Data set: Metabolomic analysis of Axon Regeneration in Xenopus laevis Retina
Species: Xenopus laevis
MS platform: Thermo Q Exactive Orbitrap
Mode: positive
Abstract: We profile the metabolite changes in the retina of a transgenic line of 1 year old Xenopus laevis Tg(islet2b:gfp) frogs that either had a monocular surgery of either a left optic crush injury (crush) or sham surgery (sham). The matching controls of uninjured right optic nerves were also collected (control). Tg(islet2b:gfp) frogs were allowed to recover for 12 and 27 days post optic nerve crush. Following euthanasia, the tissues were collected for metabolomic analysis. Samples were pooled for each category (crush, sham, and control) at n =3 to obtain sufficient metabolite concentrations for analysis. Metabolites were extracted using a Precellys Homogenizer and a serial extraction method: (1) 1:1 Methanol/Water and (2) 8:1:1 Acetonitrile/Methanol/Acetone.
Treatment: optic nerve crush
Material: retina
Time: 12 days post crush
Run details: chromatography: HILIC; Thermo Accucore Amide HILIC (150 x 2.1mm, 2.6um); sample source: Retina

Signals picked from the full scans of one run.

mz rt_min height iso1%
83.0682 4.74 1.1e5 -
104.1095 4.76 1.4e6 -
104.1118 4.76 3.7e5 -
124.0968 4.76 2.4e5 -
83.0564 4.76 1.7e5 -
110.0966 4.76 1.1e5 -
138.1217 4.78 2.6e5 -
134.0810 4.78 2.3e5 -
243.1827 4.79 4.6e5 -
207.2062 4.79 3.1e5 -
296.2424 4.79 2.9e5 -
279.0642 4.79 2.6e5 -
148.1329 4.79 2.2e5 -
151.0962 4.79 1.5e5 -
120.1019 4.81 3.3e5 -
232.1538 4.81 1.7e5 -
148.1136 4.81 1.7e5 -
164.1278 4.81 1.6e5 -
253.2115 4.81 1.2e5 -
294.2268 4.83 9.5e4 -
90.0917 4.86 9.2e5 -
208.1175 4.86 3.8e5 -
88.1125 4.86 1.4e5 -
192.1226 4.88 1.3e5 -
278.2319 4.88 9.9e4 -
173.1281 4.90 1.2e6 9
258.1695 4.90 1.2e5 -
75.0940 4.90 1.1e5 -
76.0762 4.90 1.0e5 -
104.0790 4.91 3.3e5 -
104.1151 4.91 1.9e5 -
176.1642 4.91 1.2e5 -
98.0967 4.91 9.7e4 -
83.0810 4.91 9.5e4 -
91.1136 4.93 5.1e5 -
206.1021 4.93 1.8e5 -
203.9951 4.93 1.5e5 -
144.1017 4.93 9.7e4 -
148.1329 4.93 9.6e4 -
104.1098 4.95 6.6e5 -
82.0486 4.95 3.4e5 -
108.0809 4.95 1.3e5 -
107.0898 4.95 1.1e5 -
496.3386 4.97 1.1e6 29
526.2917 4.97 9.2e5 33
208.1175 4.97 4.4e5 10
412.2085 4.97 4.0e5 -
199.0008 4.97 3.4e5 -
422.1928 4.97 3.3e5 -
152.0564 4.97 2.9e5 -
132.0806 4.97 2.6e5 -
143.0812 4.97 2.5e5 -
542.2866 4.97 2.4e5 34
462.2240 4.97 2.3e5 25
502.2552 4.97 2.3e5 -
382.1616 4.97 2.3e5 -
127.1229 4.97 2.2e5 -
205.0790 4.97 2.1e5 -
301.2842 4.97 1.9e5 -
329.3154 4.97 1.4e5 -
342.1305 4.97 1.3e5 -
266.1955 4.97 1.3e5 -
440.2398 4.97 1.2e5 -
190.1433 4.97 1.1e5 -
380.1460 4.97 1.1e5 -
203.1831 4.97 1.1e5 -
173.1070 4.97 1.1e5 -
338.1489 4.97 9.8e4 -
246.2058 4.97 9.1e4 -
137.1185 4.98 6.8e5 16
212.1488 4.98 6.6e5 9
324.1503 4.98 3.5e5 25
168.1227 4.98 2.7e5 -
136.1119 4.98 2.0e5 -
227.0334 4.98 1.4e5 -
77.0714 4.98 1.3e5 -
138.1190 4.98 1.0e5 -
224.1851 4.98 9.7e4 -
200.9962 4.98 9.6e4 -
240.1435 5.00 1.0e5 -
81.9883 5.02 3.5e5 -
522.3543 5.05 1.4e6 26
75.1003 5.05 1.2e6 -
494.3229 5.05 7.2e5 31
114.1278 5.05 3.9e5 -
337.1455 5.05 3.7e5 -
542.3229 5.05 3.0e5 33
332.3303 5.05 2.9e5 35
182.1900 5.05 2.8e5 15
196.2056 5.05 2.7e5 -
256.2992 5.05 2.6e5 26
544.3382 5.05 2.4e5 34
217.1042 5.05 2.2e5 -
304.2991 5.05 1.9e5 27
298.3097 5.05 1.6e5 -
520.3388 5.05 1.4e5 33
121.9744 5.05 1.3e5 -
732.5521 5.05 1.1e5 -
760.5836 5.05 1.1e5 47
103.0869 5.05 1.1e5 -
